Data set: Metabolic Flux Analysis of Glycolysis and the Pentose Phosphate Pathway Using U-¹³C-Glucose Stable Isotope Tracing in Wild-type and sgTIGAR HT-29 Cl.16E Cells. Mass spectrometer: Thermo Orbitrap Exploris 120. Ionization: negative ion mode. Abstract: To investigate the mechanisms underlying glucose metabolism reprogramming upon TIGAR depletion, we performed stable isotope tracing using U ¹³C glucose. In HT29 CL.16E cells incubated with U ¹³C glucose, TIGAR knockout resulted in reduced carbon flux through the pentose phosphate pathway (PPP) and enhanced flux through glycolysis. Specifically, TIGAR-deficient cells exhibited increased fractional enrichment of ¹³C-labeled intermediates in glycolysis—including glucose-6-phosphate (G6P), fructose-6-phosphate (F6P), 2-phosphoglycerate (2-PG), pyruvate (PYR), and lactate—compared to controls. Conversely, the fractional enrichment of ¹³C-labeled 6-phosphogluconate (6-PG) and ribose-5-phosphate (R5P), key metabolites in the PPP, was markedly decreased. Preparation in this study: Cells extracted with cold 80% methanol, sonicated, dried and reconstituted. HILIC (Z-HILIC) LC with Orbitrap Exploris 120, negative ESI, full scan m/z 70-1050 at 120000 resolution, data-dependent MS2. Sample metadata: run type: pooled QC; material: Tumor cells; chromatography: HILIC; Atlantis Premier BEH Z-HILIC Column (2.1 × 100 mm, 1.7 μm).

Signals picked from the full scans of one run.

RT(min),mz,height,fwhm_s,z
3.62,984.2728,3.6e4,2,-
3.62,990.2617,3.5e4,2,-
3.62,736.4641,3.4e4,2,-
3.62,680.5031,3.2e4,2,-
3.62,448.6678,3.2e4,2,-
3.62,393.1017,3.1e4,7,-
3.62,1042.2304,2.9e4,2,-
3.63,576.5647,2.7e5,3,-
3.63,578.5617,2.4e5,3,-
3.63,518.6060,2.0e5,2,-
3.63,826.3700,2.0e5,2,-
3.63,562.5877,1.9e5,2,-
3.63,560.5904,1.9e5,2,-
3.63,502.6321,1.9e5,2,-
3.63,810.3963,1.9e5,2,-
3.63,574.5674,1.8e5,3,-
3.63,812.3936,1.8e5,2,-
3.63,504.6292,1.5e5,2,-
3.63,520.6032,1.5e5,3,-
3.63,808.4002,1.5e5,2,-
3.63,580.5588,1.4e5,3,-
3.63,824.3738,1.4e5,2,-
3.63,516.6088,1.4e5,3,-
3.63,814.3909,1.3e5,2,-
3.63,558.5934,1.2e5,2,-
3.63,634.5237,1.0e5,2,1
3.63,460.6476,1.0e5,3,-
3.63,794.4231,1.0e5,2,-
3.63,564.5846,1.0e5,2,-
3.63,796.4214,8.8e4,2,-
3.63,458.6505,8.7e4,3,-
3.63,522.6002,8.4e4,2,-
3.63,694.4797,7.9e4,2,1
3.63,462.6447,7.7e4,3,-
3.63,638.5169,7.7e4,2,-
3.63,618.5491,7.4e4,2,-
3.63,708.4572,7.4e4,2,-
3.63,446.6706,7.3e4,2,-
3.63,1002.2430,7.0e4,2,-
3.63,1004.2416,6.9e4,2,-
3.63,792.4279,6.8e4,2,-
3.63,816.3875,6.6e4,2,-
3.63,752.4383,6.6e4,2,-
3.63,692.4837,6.5e4,2,-
3.63,632.5274,6.4e4,2,-
3.63,678.5058,6.3e4,2,-
3.63,832.3602,6.2e4,2,-
3.63,822.3781,5.9e4,2,-
3.63,582.5558,5.9e4,2,-
3.63,768.4117,5.5e4,2,-
3.63,1000.2465,5.2e4,2,-
3.63,806.4065,5.2e4,2,-
3.63,498.6379,5.1e4,2,-
3.63,833.4711,5.1e4,2,-
3.63,566.5815,5.1e4,2,-
3.63,835.4684,4.8e4,2,-
3.63,698.4736,4.8e4,2,-
3.63,572.5707,4.8e4,3,-
3.63,1044.2281,4.7e4,2,-
3.63,487.6490,4.5e4,8,2
3.63,754.4352,4.4e4,2,-
3.63,1008.2338,4.3e4,1,-
3.63,1006.2379,4.3e4,2,-
3.63,554.5718,4.3e4,2,-
3.63,622.5437,4.3e4,2,-
3.63,556.5968,4.2e4,2,-
3.63,944.2846,4.1e4,2,-
3.63,514.6120,4.1e4,3,-
3.63,884.3312,4.0e4,2,-
3.63,640.5144,3.9e4,2,-
3.63,886.3286,3.9e4,2,1
3.63,616.5527,3.9e4,2,-
3.63,524.5975,3.7e4,2,-
3.63,770.4073,3.7e4,3,-
3.63,676.5098,3.6e4,2,-
3.63,849.4440,3.6e4,2,-
3.63,402.1170,3.6e4,4,-
3.63,766.4150,3.5e4,2,-
3.63,456.6532,3.4e4,3,-
3.63,508.6233,3.4e4,2,-
3.63,817.4970,3.2e4,2,-
3.63,942.2877,3.2e4,2,-
3.63,572.5434,3.1e4,2,-
3.63,756.4310,3.1e4,2,-
3.63,831.4740,3.1e4,2,-
3.63,820.3832,3.0e4,3,-
3.63,630.5030,3.0e4,2,-
3.63,772.4051,2.9e4,2,-
3.63,556.5692,2.9e4,2,-
3.63,837.4643,2.9e4,2,-
3.63,464.6417,2.9e4,3,-
3.63,614.5302,2.9e4,3,-
3.63,592.5386,1.8e5,2,-
3.63,828.3670,1.8e5,3,-
3.63,594.5356,1.7e5,2,-
3.63,842.3429,1.7e5,2,-
3.63,844.3401,1.6e5,2,-
3.63,830.3645,1.3e5,3,-
3.63,590.5416,1.2e5,2,-
3.63,596.5327,1.1e5,2,-
3.63,840.3462,1.1e5,2,-
3.63,846.3373,1.1e5,2,-
3.63,534.5800,1.0e5,3,-
3.63,536.5773,1.0e5,3,-
3.63,710.4537,8.3e4,2,1
3.63,652.4943,8.0e4,2,-
3.63,532.5830,8.0e4,3,-
3.63,650.4976,7.7e4,2,-
3.63,474.6243,5.9e4,3,-
3.63,654.4910,5.9e4,2,-
3.63,784.3849,5.6e4,2,-
3.63,848.3351,5.5e4,2,-
3.63,538.5742,5.3e4,3,-
3.63,478.6188,5.3e4,3,-
3.63,838.3504,5.0e4,2,-
3.63,1020.2134,5.0e4,2,-
3.63,1018.2168,4.7e4,2,-
3.63,648.5016,4.3e4,2,-
3.63,598.5297,4.2e4,3,-
3.63,514.6732,4.0e4,9,-
3.63,851.4431,3.7e4,2,-
3.63,786.3799,3.5e4,2,-
3.63,900.3086,3.1e4,2,1
3.63,486.0001,3.1e4,2,-
3.63,588.5446,3.0e4,3,-
3.63,480.6156,3.0e4,2,-
3.63,1038.1855,3.0e4,2,-
3.64,858.3168,1.3e5,2,-
3.64,860.3135,1.3e5,2,-
3.64,608.5126,1.2e5,2,-
3.64,610.5093,1.1e5,2,-
3.64,856.3205,9.6e4,2,-
3.64,862.3108,9.0e4,2,-
3.64,606.5162,8.3e4,2,-
3.64,612.5064,7.5e4,2,-
3.64,476.6216,7.4e4,3,-
3.64,547.1684,7.0e4,2,-
3.64,668.4674,6.8e4,3,-
3.64,550.5543,6.6e4,2,-
3.64,548.5568,6.0e4,2,-
3.64,666.4718,5.9e4,2,-
3.64,724.4305,5.9e4,2,-
3.64,484.9984,5.8e4,2,-
3.64,552.5511,5.7e4,2,-
3.64,486.9991,5.6e4,2,-
3.64,726.4265,5.2e4,2,-
3.64,483.9994,5.0e4,2,-
3.64,670.4637,4.6e4,1,-
3.64,481.0000,4.5e4,2,-
3.64,728.4243,4.3e4,2,-
3.64,1034.1906,4.2e4,2,-
3.64,492.5955,4.1e4,2,-
3.64,850.3301,3.4e4,2,-
3.64,614.5039,3.3e4,2,-
3.64,740.4059,3.3e4,2,-
3.64,489.0011,2.9e4,2,-
3.65,624.4867,1.0e5,1,-
3.65,626.4836,8.3e4,1,-
3.65,684.4417,4.9e4,1,-
3.65,490.5986,4.3e4,2,-
3.65,494.5928,4.2e4,2,-
3.65,427.1261,3.6e4,6,-
3.67,424.0315,7.9e4,2,-
3.68,401.0751,9.7e4,2,-
3.68,630.8192,4.0e4,2,-
3.68,704.7540,3.1e4,2,-
3.68,646.7938,9.7e4,2,-
3.68,746.7673,8.1e4,3,-
3.68,648.7905,7.6e4,2,-
3.68,818.7052,6.7e4,2,-
3.68,826.7749,6.4e4,2,-
3.68,548.8153,5.8e4,2,-
3.68,820.7020,5.6e4,2,-
3.68,738.6971,5.5e4,2,-
3.68,654.8631,5.4e4,2,-
3.68,924.7511,4.8e4,2,-
3.68,728.7963,4.8e4,2,-
3.68,828.7728,4.7e4,2,-
3.68,402.8326,4.6e4,2,-
3.68,722.7233,4.5e4,2,-
3.68,802.7325,4.3e4,2,-
3.68,900.7090,4.3e4,2,-
3.68,720.7266,4.3e4,2,-
3.68,412.9007,4.1e4,3,-
3.68,640.7193,3.9e4,2,-
3.68,918.6784,3.9e4,2,-
3.68,730.7941,3.5e4,2,-
3.68,680.7907,3.5e4,2,-
3.68,550.8132,3.5e4,2,-
3.68,638.7216,3.5e4,3,-
3.68,590.8833,3.4e4,2,-
3.68,582.8147,3.3e4,3,-
3.68,754.8384,3.2e4,2,-
3.68,584.8115,3.1e4,2,-
3.68,484.8371,2.9e4,2,-
3.69,844.7456,1.0e5,2,-
3.69,744.7705,9.9e4,2,-
3.69,410.9037,8.6e4,5,-
3.69,942.7239,7.5e4,2,-
3.69,850.8161,6.3e4,3,-
